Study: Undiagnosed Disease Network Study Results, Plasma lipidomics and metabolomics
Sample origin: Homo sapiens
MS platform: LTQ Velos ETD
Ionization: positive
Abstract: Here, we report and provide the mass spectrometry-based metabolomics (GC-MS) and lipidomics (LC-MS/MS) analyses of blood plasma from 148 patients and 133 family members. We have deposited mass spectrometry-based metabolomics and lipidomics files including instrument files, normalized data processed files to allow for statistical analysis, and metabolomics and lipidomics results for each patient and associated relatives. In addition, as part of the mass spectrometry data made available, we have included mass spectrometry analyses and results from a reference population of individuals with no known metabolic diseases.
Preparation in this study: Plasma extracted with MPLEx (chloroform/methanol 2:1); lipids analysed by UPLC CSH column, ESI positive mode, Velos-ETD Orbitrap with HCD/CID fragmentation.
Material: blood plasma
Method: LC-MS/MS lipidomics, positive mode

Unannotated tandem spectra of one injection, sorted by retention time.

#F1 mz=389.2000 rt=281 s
| m/z | rel. int. |
|---|---|
| 333.136 | 100 |
| 389.197 | 47 |
| 332.133 | 29 |

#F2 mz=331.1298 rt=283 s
| m/z | rel. int. |
|---|---|
| 275.040 | 100 |
| 175.028 | 66 |
| 231.076 | 42 |
| 83.065 | 10 |
| 227.000 | 8 |
| 181.003 | 7 |
| 101.059 | 5 |
| 313.156 | 4 |

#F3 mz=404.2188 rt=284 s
| m/z | rel. int. |
|---|---|
| 387.222 | 100 |
| 386.359 | 17 |
| 369.224 | 13 |
| 341.330 | 9 |
| 385.405 | 9 |
| 123.013 | 7 |
| 327.261 | 6 |
| 99.139 | 6 |
| 97.118 | 6 |
| 157.031 | 5 |
| 115.030 | 5 |
| 330.173 | 4 |
| 387.934 | 4 |
| 274.154 | 4 |

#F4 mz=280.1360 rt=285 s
| m/z | rel. int. |
|---|---|
| 165.080 | 100 |
| 128.093 | 82 |
| 262.227 | 32 |
| 193.146 | 25 |
| 263.222 | 25 |
| 261.222 | 19 |
| 245.184 | 6 |
| 222.232 | 6 |
| 220.226 | 5 |

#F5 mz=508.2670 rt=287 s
| m/z | rel. int. |
|---|---|
| 122.069 | 100 |
| 490.387 | 43 |
| 489.403 | 37 |
| 491.277 | 34 |
| 453.240 | 16 |
| 473.288 | 12 |
| 123.073 | 11 |
| 445.475 | 10 |
| 378.187 | 9 |
| 377.296 | 8 |
| 157.113 | 8 |
| 449.262 | 8 |
| 448.429 | 8 |
| 447.404 | 7 |
| 472.358 | 7 |
| 339.401 | 6 |
| 450.203 | 6 |
| 420.328 | 6 |
| 169.155 | 6 |
| 463.266 | 6 |
| 351.322 | 6 |
| 335.326 | 6 |

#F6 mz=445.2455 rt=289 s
| m/z | rel. int. |
|---|---|
| 427.334 | 100 |
| 429.049 | 54 |
| 428.205 | 50 |
| 436.830 | 22 |
| 410.410 | 21 |
| 409.710 | 15 |
| 385.208 | 13 |
| 387.232 | 9 |
| 369.310 | 8 |
| 313.228 | 7 |
| 389.200 | 7 |
| 271.274 | 7 |
| 209.122 | 6 |
| 267.294 | 6 |
| 195.095 | 6 |
| 241.247 | 6 |
| 315.368 | 5 |
| 325.335 | 5 |
| 305.254 | 5 |
| 273.248 | 5 |
| 297.209 | 4 |
| 299.158 | 4 |

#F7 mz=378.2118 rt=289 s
| m/z | rel. int. |
|---|---|
| 360.276 | 100 |
| 361.196 | 87 |
| 99.112 | 72 |
| 113.149 | 69 |
| 115.056 | 55 |
| 157.053 | 53 |
| 248.115 | 48 |
| 97.115 | 47 |
| 141.028 | 36 |
| 123.131 | 30 |
| 101.136 | 27 |
| 137.050 | 23 |
| 111.137 | 21 |
| 318.188 | 20 |
| 95.092 | 20 |
| 343.189 | 18 |
| 359.290 | 18 |
| 179.210 | 16 |
| 142.138 | 15 |
| 125.145 | 14 |
| 342.202 | 14 |
| 171.192 | 13 |

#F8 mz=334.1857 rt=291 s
| m/z | rel. int. |
|---|---|
| 317.144 | 100 |
| 334.190 | 66 |
| 101.136 | 36 |
| 316.256 | 35 |
| 97.116 | 25 |
| 169.096 | 24 |
| 113.113 | 23 |
| 171.141 | 23 |
| 99.120 | 21 |
| 299.226 | 17 |
| 115.138 | 17 |
| 167.145 | 15 |
| 257.177 | 14 |
| 123.032 | 13 |
| 109.048 | 12 |
| 156.849 | 12 |
| 274.105 | 12 |
| 111.086 | 9 |
| 149.073 | 9 |
| 141.168 | 8 |
| 127.083 | 8 |
| 139.078 | 8 |

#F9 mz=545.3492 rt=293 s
| m/z | rel. int. |
|---|---|
| 527.431 | 100 |
| 528.362 | 87 |
| 510.428 | 48 |
| 485.366 | 44 |
| 487.402 | 35 |
| 509.396 | 28 |
| 526.669 | 26 |
| 415.378 | 26 |
| 469.087 | 21 |
| 513.205 | 19 |
| 355.290 | 19 |
| 457.352 | 18 |
| 455.472 | 17 |
| 357.178 | 16 |
| 414.742 | 15 |
| 499.453 | 15 |
| 371.323 | 14 |
| 447.170 | 14 |
| 341.322 | 12 |
| 401.437 | 11 |
| 369.300 | 11 |
| 311.057 | 11 |

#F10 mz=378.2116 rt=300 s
| m/z | rel. int. |
|---|---|
| 99.036 | 100 |
| 360.347 | 100 |
| 361.182 | 75 |
| 97.014 | 74 |
| 123.123 | 72 |
| 115.099 | 57 |
| 113.147 | 51 |
| 141.097 | 45 |
| 157.001 | 42 |
| 343.259 | 41 |
| 101.026 | 31 |
| 111.085 | 28 |
| 318.201 | 26 |
| 142.117 | 23 |
| 155.200 | 21 |
| 109.134 | 19 |
| 125.129 | 14 |
| 342.270 | 13 |
| 289.246 | 12 |
| 137.126 | 12 |
| 231.247 | 11 |
| 93.126 | 11 |

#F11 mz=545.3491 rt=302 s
| m/z | rel. int. |
|---|---|
| 527.373 | 100 |
| 528.335 | 56 |
| 485.177 | 28 |
| 510.260 | 27 |
| 415.263 | 24 |
| 487.421 | 19 |
| 457.326 | 18 |
| 469.350 | 16 |
| 455.456 | 15 |
| 450.266 | 15 |
| 509.308 | 14 |
| 447.184 | 14 |
| 526.406 | 13 |
| 501.323 | 11 |
| 451.300 | 11 |
| 499.444 | 11 |
| 468.537 | 10 |
| 429.262 | 10 |
| 355.220 | 10 |
| 349.282 | 9 |
| 486.448 | 9 |
| 267.165 | 9 |

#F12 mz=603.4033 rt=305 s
| m/z | rel. int. |
|---|---|
| 545.364 | 100 |
| 585.442 | 81 |
| 586.483 | 59 |

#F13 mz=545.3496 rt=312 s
| m/z | rel. int. |
|---|---|
| 528.278 | 100 |
| 527.203 | 97 |
| 510.219 | 58 |
| 415.375 | 43 |
| 485.387 | 26 |
| 239.098 | 22 |
| 468.427 | 19 |
| 487.329 | 19 |
| 423.257 | 17 |
| 401.345 | 17 |
| 509.350 | 17 |
| 457.208 | 16 |
| 450.168 | 15 |
| 469.385 | 15 |
| 467.718 | 13 |
| 323.174 | 13 |
| 446.945 | 13 |
| 424.113 | 12 |
| 255.289 | 11 |
| 355.159 | 11 |
| 123.022 | 11 |
| 371.250 | 10 |

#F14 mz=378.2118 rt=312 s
| m/z | rel. int. |
|---|---|
| 360.264 | 100 |
| 361.151 | 97 |
| 99.031 | 83 |
| 123.069 | 56 |
| 141.089 | 56 |
| 157.038 | 53 |
| 113.142 | 49 |
| 115.092 | 49 |
| 111.064 | 46 |
| 248.120 | 45 |
| 359.411 | 35 |
| 231.155 | 25 |
| 342.191 | 22 |
| 155.131 | 21 |
| 318.228 | 21 |
| 171.159 | 19 |
| 121.089 | 17 |
| 262.265 | 17 |
| 137.124 | 16 |
| 95.124 | 16 |
| 159.053 | 16 |
| 343.235 | 16 |

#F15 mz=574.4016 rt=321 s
| m/z | rel. int. |
|---|---|
| 557.320 | 100 |
| 556.416 | 65 |
| 539.334 | 51 |
| 555.504 | 17 |
| 565.203 | 13 |
| 497.285 | 13 |
| 184.065 | 11 |
| 511.357 | 11 |
| 516.368 | 9 |
| 444.398 | 9 |
| 443.367 | 9 |
| 538.507 | 9 |
| 401.294 | 7 |
| 514.377 | 7 |
| 385.290 | 6 |
| 195.090 | 6 |
| 479.407 | 6 |
| 537.714 | 5 |
| 311.155 | 5 |
| 367.258 | 5 |
| 453.253 | 5 |
| 169.184 | 5 |

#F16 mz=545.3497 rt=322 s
| m/z | rel. int. |
|---|---|
| 536.147 | 100 |
| 527.377 | 26 |
| 528.340 | 22 |
| 537.006 | 18 |
| 278.124 | 9 |
| 510.455 | 9 |
| 487.445 | 9 |
| 485.277 | 8 |
| 471.280 | 8 |
| 498.222 | 7 |
| 283.830 | 7 |
| 415.325 | 6 |
| 317.684 | 5 |
| 419.430 | 5 |
| 359.190 | 5 |
| 509.605 | 4 |

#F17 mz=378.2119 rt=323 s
| m/z | rel. int. |
|---|---|
| 360.304 | 100 |
| 361.192 | 71 |
| 99.058 | 64 |
| 115.150 | 53 |
| 157.191 | 47 |
| 248.205 | 42 |
| 97.096 | 42 |
| 113.091 | 40 |
| 141.147 | 37 |
| 123.136 | 37 |
| 101.054 | 28 |
| 359.259 | 26 |
| 262.286 | 24 |
| 111.135 | 21 |
| 343.272 | 19 |
| 342.320 | 16 |
| 171.163 | 15 |
| 139.145 | 15 |
| 155.178 | 12 |
| 320.234 | 12 |
| 125.099 | 12 |
| 231.064 | 11 |

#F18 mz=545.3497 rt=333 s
| m/z | rel. int. |
|---|---|
| 527.523 | 100 |
| 528.420 | 67 |
| 273.208 | 30 |
| 415.497 | 27 |
| 526.746 | 22 |
| 272.260 | 19 |
| 513.550 | 17 |
| 439.467 | 15 |
| 372.443 | 15 |
| 445.145 | 14 |
| 485.389 | 14 |
| 326.193 | 13 |
| 413.425 | 12 |
| 375.402 | 11 |
| 183.082 | 11 |
| 135.012 | 10 |
| 468.344 | 10 |
| 137.073 | 10 |
| 197.154 | 10 |
| 359.282 | 10 |
| 151.058 | 9 |
| 515.296 | 9 |

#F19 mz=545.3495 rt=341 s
| m/z | rel. int. |
|---|---|
| 272.318 | 100 |
| 273.335 | 87 |
| 527.337 | 83 |
| 528.419 | 52 |
| 501.268 | 21 |
| 311.232 | 20 |
| 487.352 | 15 |
| 299.133 | 14 |
| 510.439 | 14 |
| 489.228 | 11 |
| 468.452 | 11 |
| 333.327 | 10 |
| 499.456 | 10 |
| 269.185 | 9 |
| 492.379 | 9 |
| 515.531 | 9 |
| 415.324 | 9 |
| 509.445 | 9 |
| 447.459 | 9 |
| 313.102 | 9 |
| 387.385 | 8 |
| 486.404 | 8 |

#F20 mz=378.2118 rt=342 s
| m/z | rel. int. |
|---|---|
| 360.264 | 100 |
| 361.210 | 67 |
| 99.108 | 59 |
| 157.073 | 43 |
| 115.088 | 41 |
| 113.078 | 38 |
| 141.030 | 37 |
| 248.152 | 35 |
| 359.391 | 34 |
| 97.113 | 33 |
| 123.049 | 31 |
| 101.120 | 31 |
| 343.170 | 18 |
| 155.119 | 17 |
| 318.283 | 14 |
| 322.238 | 11 |
| 153.192 | 11 |
| 311.192 | 10 |
| 290.353 | 10 |
| 125.033 | 9 |
| 231.185 | 9 |
| 262.325 | 9 |

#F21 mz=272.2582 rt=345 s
| m/z | rel. int. |
|---|---|
| 255.105 | 100 |
| 254.285 | 92 |
| 100.083 | 65 |
| 87.082 | 11 |
| 236.242 | 6 |
| 104.113 | 5 |
| 226.170 | 4 |

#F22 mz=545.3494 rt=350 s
| m/z | rel. int. |
|---|---|
| 527.431 | 100 |
| 528.378 | 86 |
| 184.100 | 79 |
| 526.493 | 66 |
| 509.975 | 34 |
| 510.580 | 32 |
| 255.180 | 25 |
| 487.525 | 24 |
| 471.316 | 22 |
| 299.271 | 21 |
| 484.835 | 21 |
| 499.439 | 20 |
| 457.325 | 20 |
| 485.657 | 18 |
| 430.971 | 18 |
| 186.139 | 17 |
| 197.139 | 17 |
| 414.126 | 16 |
| 492.194 | 15 |
| 415.371 | 14 |
| 369.241 | 13 |
| 259.205 | 13 |

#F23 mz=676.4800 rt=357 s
| m/z | rel. int. |
|---|---|
| 618.467 | 100 |
| 617.835 | 17 |
| 659.490 | 11 |
| 658.479 | 7 |

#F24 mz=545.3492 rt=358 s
| m/z | rel. int. |
|---|---|
| 526.455 | 100 |
| 527.473 | 77 |
| 528.365 | 35 |
| 184.040 | 20 |
| 485.412 | 15 |
| 469.382 | 12 |
| 341.163 | 11 |
| 361.416 | 11 |
| 499.320 | 10 |
| 415.370 | 10 |
| 186.202 | 10 |
| 510.562 | 10 |
| 185.194 | 10 |
| 482.351 | 10 |
| 457.310 | 9 |
| 455.420 | 9 |
| 471.149 | 9 |
| 487.477 | 8 |
| 372.202 | 8 |
| 459.250 | 8 |
| 426.778 | 7 |
| 399.122 | 7 |

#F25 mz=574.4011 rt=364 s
| m/z | rel. int. |
|---|---|
| 557.425 | 100 |
| 556.468 | 59 |
| 539.419 | 42 |
| 555.492 | 18 |
| 487.389 | 17 |
| 515.467 | 11 |
| 497.299 | 10 |
| 481.679 | 9 |
| 538.479 | 8 |
| 511.476 | 8 |
| 444.256 | 8 |
| 209.162 | 7 |
| 401.356 | 7 |
| 323.233 | 7 |
| 253.130 | 7 |
| 516.347 | 6 |
| 514.404 | 6 |
| 221.232 | 6 |
| 443.406 | 6 |
| 499.396 | 6 |
| 439.352 | 6 |
| 521.520 | 6 |

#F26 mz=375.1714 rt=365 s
| m/z | rel. int. |
|---|---|
| 319.109 | 100 |
| 375.172 | 60 |
| 263.047 | 46 |

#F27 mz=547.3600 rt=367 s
| m/z | rel. int. |
|---|---|
| 529.453 | 100 |
| 487.425 | 50 |
| 530.381 | 48 |
| 417.267 | 23 |
| 488.478 | 23 |
| 528.580 | 22 |
| 459.418 | 15 |
| 501.349 | 15 |
| 515.334 | 14 |
| 512.349 | 12 |
| 485.454 | 12 |
| 511.618 | 11 |
| 363.288 | 11 |
| 503.287 | 11 |
| 538.583 | 8 |
| 305.318 | 7 |
| 535.840 | 7 |
| 431.413 | 7 |
| 427.276 | 7 |
| 373.099 | 6 |
| 484.551 | 6 |
| 433.379 | 6 |

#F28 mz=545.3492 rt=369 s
| m/z | rel. int. |
|---|---|
| 527.460 | 100 |
| 528.177 | 29 |
| 387.281 | 23 |
| 499.347 | 21 |
| 482.309 | 15 |
| 357.283 | 12 |
| 163.181 | 12 |
| 484.039 | 12 |
| 469.263 | 11 |
| 415.428 | 11 |
| 255.261 | 11 |
| 323.200 | 11 |
| 397.942 | 10 |
| 435.265 | 9 |
| 481.453 | 9 |
| 239.213 | 8 |
| 395.441 | 8 |
| 373.344 | 8 |
| 235.269 | 8 |
| 180.190 | 8 |
| 444.955 | 8 |
| 169.048 | 7 |

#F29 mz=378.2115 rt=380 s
| m/z | rel. int. |
|---|---|
| 360.287 | 100 |
| 361.136 | 70 |
| 98.989 | 65 |
| 359.348 | 50 |
| 115.089 | 48 |
| 97.017 | 47 |
| 248.226 | 41 |
| 113.021 | 38 |
| 157.090 | 35 |
| 123.127 | 35 |
| 141.139 | 28 |
| 101.041 | 28 |
| 111.101 | 19 |
| 155.163 | 19 |
| 318.088 | 19 |
| 343.228 | 18 |
| 342.222 | 17 |
| 137.166 | 14 |
| 139.095 | 14 |
| 109.062 | 12 |
| 142.075 | 11 |
| 231.060 | 10 |

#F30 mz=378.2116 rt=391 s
| m/z | rel. int. |
|---|---|
| 360.325 | 100 |
| 361.340 | 60 |
| 99.039 | 55 |
| 115.155 | 48 |
| 248.256 | 40 |
| 359.296 | 36 |
| 113.040 | 36 |
| 123.060 | 35 |
| 157.169 | 33 |
| 97.064 | 33 |
| 318.221 | 23 |
| 111.107 | 22 |
| 141.115 | 20 |
| 343.273 | 20 |
| 155.159 | 14 |
| 137.080 | 14 |
| 171.150 | 14 |
| 290.314 | 13 |
| 327.291 | 12 |
| 332.318 | 12 |
| 109.127 | 12 |
| 231.011 | 11 |

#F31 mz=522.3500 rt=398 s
| m/z | rel. int. |
|---|---|
| 184.073 | 100 |
| 185.077 | 40 |
| 186.077 | 32 |
| 522.348 | 7 |
| 504.337 | 5 |

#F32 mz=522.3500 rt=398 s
| m/z | rel. int. |
|---|---|
| 504.367 | 100 |
| 184.066 | 85 |
| 185.059 | 37 |
| 503.446 | 30 |
| 186.036 | 22 |

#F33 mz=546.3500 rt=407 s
| m/z | rel. int. |
|---|---|
| 184.073 | 100 |
| 104.107 | 42 |
| 185.077 | 31 |
| 546.344 | 27 |
| 186.077 | 15 |
| 105.110 | 10 |
| 528.335 | 9 |
| 527.333 | 7 |

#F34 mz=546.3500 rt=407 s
| m/z | rel. int. |
|---|---|
| 527.425 | 100 |
| 528.399 | 42 |
| 184.102 | 25 |
| 185.077 | 8 |
| 529.409 | 6 |

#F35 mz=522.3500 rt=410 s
| m/z | rel. int. |
|---|---|
| 184.073 | 100 |
| 104.107 | 39 |
| 185.077 | 35 |
| 186.077 | 21 |
| 522.345 | 13 |
| 105.110 | 12 |
| 504.335 | 8 |
| 503.332 | 4 |

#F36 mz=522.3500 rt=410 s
| m/z | rel. int. |
|---|---|
| 503.406 | 100 |
| 504.320 | 25 |
| 184.116 | 24 |
| 185.086 | 7 |

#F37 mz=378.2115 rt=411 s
| m/z | rel. int. |
|---|---|
| 360.321 | 100 |
| 361.284 | 67 |
| 248.150 | 51 |
| 99.128 | 50 |
| 97.061 | 44 |
| 115.158 | 42 |
| 113.085 | 40 |
| 359.406 | 29 |
| 141.056 | 29 |
| 123.164 | 29 |
| 111.073 | 28 |
| 156.991 | 27 |
| 101.085 | 24 |
| 137.031 | 22 |
| 142.161 | 17 |
| 343.255 | 16 |
| 139.145 | 16 |
| 319.325 | 15 |
| 318.090 | 13 |
| 159.207 | 13 |
| 333.289 | 11 |
| 231.146 | 10 |

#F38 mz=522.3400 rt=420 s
| m/z | rel. int. |
|---|---|
| 184.073 | 100 |
| 104.107 | 42 |
| 185.077 | 38 |
| 186.077 | 28 |
| 522.345 | 27 |
| 105.110 | 14 |
| 504.335 | 11 |

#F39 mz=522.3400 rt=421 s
| m/z | rel. int. |
|---|---|
| 504.388 | 100 |
| 503.427 | 23 |
| 184.088 | 20 |
| 185.058 | 7 |
| 186.101 | 5 |
| 502.451 | 4 |

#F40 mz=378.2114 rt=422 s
| m/z | rel. int. |
|---|---|
| 360.275 | 100 |
| 361.249 | 62 |
| 99.032 | 46 |
| 113.019 | 35 |
| 157.157 | 34 |
| 359.353 | 28 |
| 123.145 | 27 |
| 115.063 | 26 |
| 248.175 | 24 |
| 111.146 | 22 |
| 141.127 | 21 |
| 101.083 | 20 |
| 343.338 | 18 |
| 155.048 | 13 |
| 171.183 | 12 |
| 139.157 | 10 |
| 131.092 | 9 |
| 137.127 | 8 |
| 159.194 | 8 |
| 332.408 | 8 |
| 231.090 | 8 |
| 195.239 | 7 |

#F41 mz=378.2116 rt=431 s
| m/z | rel. int. |
|---|---|
| 360.268 | 100 |
| 361.188 | 68 |
| 99.129 | 46 |
| 157.146 | 41 |
| 123.094 | 39 |
| 113.040 | 30 |
| 359.329 | 29 |
| 97.082 | 28 |
| 101.103 | 28 |
| 115.046 | 27 |
| 141.133 | 26 |
| 111.133 | 25 |
| 248.258 | 24 |
| 318.207 | 21 |
| 155.160 | 19 |
| 343.312 | 16 |
| 142.138 | 12 |
| 320.306 | 11 |
| 109.042 | 11 |
| 137.145 | 11 |
| 342.397 | 11 |
| 151.163 | 10 |

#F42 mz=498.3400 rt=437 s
| m/z | rel. int. |
|---|---|
| 184.073 | 100 |
| 185.077 | 41 |
| 186.077 | 30 |
| 104.107 | 5 |

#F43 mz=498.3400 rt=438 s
| m/z | rel. int. |
|---|---|
| 184.101 | 100 |
| 480.389 | 82 |
| 479.394 | 78 |
| 185.071 | 39 |
| 186.078 | 18 |

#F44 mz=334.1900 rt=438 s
| m/z | rel. int. |
|---|---|
| 317.196 | 100 |
| 316.274 | 77 |
| 97.127 | 34 |
| 101.117 | 34 |
| 169.149 | 32 |
| 215.115 | 30 |
| 109.110 | 30 |
| 99.075 | 25 |
| 113.131 | 22 |
| 157.119 | 22 |
| 115.155 | 20 |
| 149.115 | 19 |
| 274.268 | 18 |
| 299.233 | 15 |
| 167.173 | 12 |
| 288.258 | 11 |
| 204.201 | 9 |
| 155.091 | 8 |
| 187.111 | 8 |
| 141.057 | 8 |
| 235.224 | 7 |
| 292.256 | 7 |

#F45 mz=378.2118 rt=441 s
| m/z | rel. int. |
|---|---|
| 360.329 | 100 |
| 361.156 | 58 |
| 99.077 | 47 |
| 359.405 | 41 |
| 157.131 | 38 |
| 115.038 | 31 |
| 97.090 | 30 |
| 113.046 | 29 |
| 101.051 | 29 |
| 141.124 | 27 |
| 123.098 | 25 |
| 111.060 | 22 |
| 248.216 | 19 |
| 318.263 | 16 |
| 343.262 | 13 |
| 95.117 | 13 |
| 139.078 | 11 |
| 137.107 | 10 |
| 315.353 | 10 |
| 131.079 | 10 |
| 333.353 | 10 |
| 332.287 | 10 |

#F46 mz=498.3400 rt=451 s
| m/z | rel. int. |
|---|---|
| 184.073 | 100 |
| 104.107 | 38 |
| 185.077 | 33 |
| 186.077 | 16 |
| 498.345 | 16 |
| 105.110 | 11 |
| 480.334 | 6 |
| 479.332 | 6 |

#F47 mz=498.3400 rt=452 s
| m/z | rel. int. |
|---|---|
| 479.401 | 100 |
| 184.161 | 26 |
| 480.233 | 17 |
| 185.086 | 8 |

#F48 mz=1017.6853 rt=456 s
| m/z | rel. int. |
|---|---|
| 184.073 | 100 |
| 496.340 | 28 |
| 104.107 | 16 |
| 522.355 | 7 |
| 478.329 | 5 |

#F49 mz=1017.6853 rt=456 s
| m/z | rel. int. |
|---|---|
| 522.400 | 100 |
| 496.389 | 96 |
| 625.523 | 48 |
| 478.404 | 17 |
| 504.403 | 10 |
| 510.411 | 8 |
| 679.521 | 8 |
| 536.441 | 6 |

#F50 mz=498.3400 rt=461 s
| m/z | rel. int. |
|---|---|
| 479.423 | 100 |
| 480.395 | 72 |
| 184.077 | 32 |
| 185.073 | 13 |
| 104.143 | 7 |

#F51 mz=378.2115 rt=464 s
| m/z | rel. int. |
|---|---|
| 360.341 | 100 |
| 361.271 | 63 |
| 97.061 | 50 |
| 99.053 | 50 |
| 113.105 | 38 |
| 157.118 | 37 |
| 359.337 | 26 |
| 248.132 | 26 |
| 123.080 | 25 |
| 141.088 | 23 |
| 195.203 | 20 |
| 101.114 | 20 |
| 111.100 | 20 |
| 342.216 | 19 |
| 318.293 | 17 |
| 343.264 | 15 |
| 290.295 | 14 |
| 196.095 | 10 |
| 319.378 | 10 |
| 142.099 | 9 |
| 155.141 | 8 |
| 109.150 | 8 |

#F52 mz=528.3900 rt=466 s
| m/z | rel. int. |
|---|---|
| 184.073 | 100 |
| 104.107 | 41 |
| 528.393 | 37 |
| 510.382 | 11 |

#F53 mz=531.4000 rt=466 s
| m/z | rel. int. |
|---|---|
| 184.073 | 100 |
| 104.107 | 41 |
| 185.077 | 34 |
| 186.078 | 19 |
| 531.404 | 15 |
| 105.110 | 11 |
| 513.394 | 9 |
| 512.392 | 6 |

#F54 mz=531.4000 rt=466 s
| m/z | rel. int. |
|---|---|
| 512.513 | 100 |
| 513.462 | 36 |
| 184.108 | 23 |
| 185.091 | 7 |

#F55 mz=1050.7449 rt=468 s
| m/z | rel. int. |
|---|---|
| 184.073 | 100 |
| 104.107 | 57 |
| 529.399 | 48 |
| 522.356 | 47 |
| 504.345 | 9 |
| 511.388 | 9 |
| 523.359 | 8 |
| 530.402 | 7 |

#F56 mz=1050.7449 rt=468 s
| m/z | rel. int. |
|---|---|
| 529.393 | 100 |
| 522.377 | 98 |
| 625.476 | 41 |
| 632.524 | 37 |
| 504.352 | 16 |
| 511.391 | 16 |
| 543.427 | 7 |
| 536.362 | 7 |
| 528.605 | 6 |

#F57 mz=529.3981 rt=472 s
| m/z | rel. int. |
|---|---|
| 184.073 | 100 |
| 104.107 | 38 |
| 185.077 | 21 |
| 512.391 | 9 |
| 105.110 | 9 |

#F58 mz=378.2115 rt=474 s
| m/z | rel. int. |
|---|---|
| 360.329 | 100 |
| 361.219 | 83 |
| 99.056 | 66 |
| 157.139 | 47 |
| 113.070 | 46 |
| 248.169 | 46 |
| 123.072 | 38 |
| 343.205 | 37 |
| 195.133 | 34 |
| 141.068 | 29 |
| 115.085 | 26 |
| 101.121 | 24 |
| 359.408 | 23 |
| 111.134 | 22 |
| 159.140 | 17 |
| 342.287 | 16 |
| 318.178 | 13 |
| 109.147 | 12 |
| 137.114 | 11 |
| 231.148 | 11 |
| 327.266 | 10 |
| 171.094 | 9 |

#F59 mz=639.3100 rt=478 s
| m/z | rel. int. |
|---|---|
| 583.248 | 100 |
| 582.245 | 32 |
| 527.186 | 29 |
| 526.183 | 19 |
| 639.311 | 16 |
| 394.089 | 9 |
| 395.091 | 7 |
| 393.086 | 5 |

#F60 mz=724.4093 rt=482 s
| m/z | rel. int. |
|---|---|
| 707.537 | 100 |
| 706.501 | 92 |
| 689.581 | 49 |
| 663.466 | 43 |
| 705.736 | 42 |
| 664.651 | 40 |
| 666.543 | 38 |
| 665.527 | 35 |
| 688.660 | 24 |
| 621.524 | 23 |
| 517.295 | 22 |
| 477.418 | 21 |
| 594.437 | 21 |
| 522.352 | 20 |
| 577.451 | 20 |
| 397.331 | 19 |
| 593.382 | 19 |
| 662.550 | 16 |
| 389.197 | 16 |
| 536.389 | 15 |
| 419.316 | 15 |
| 610.369 | 15 |
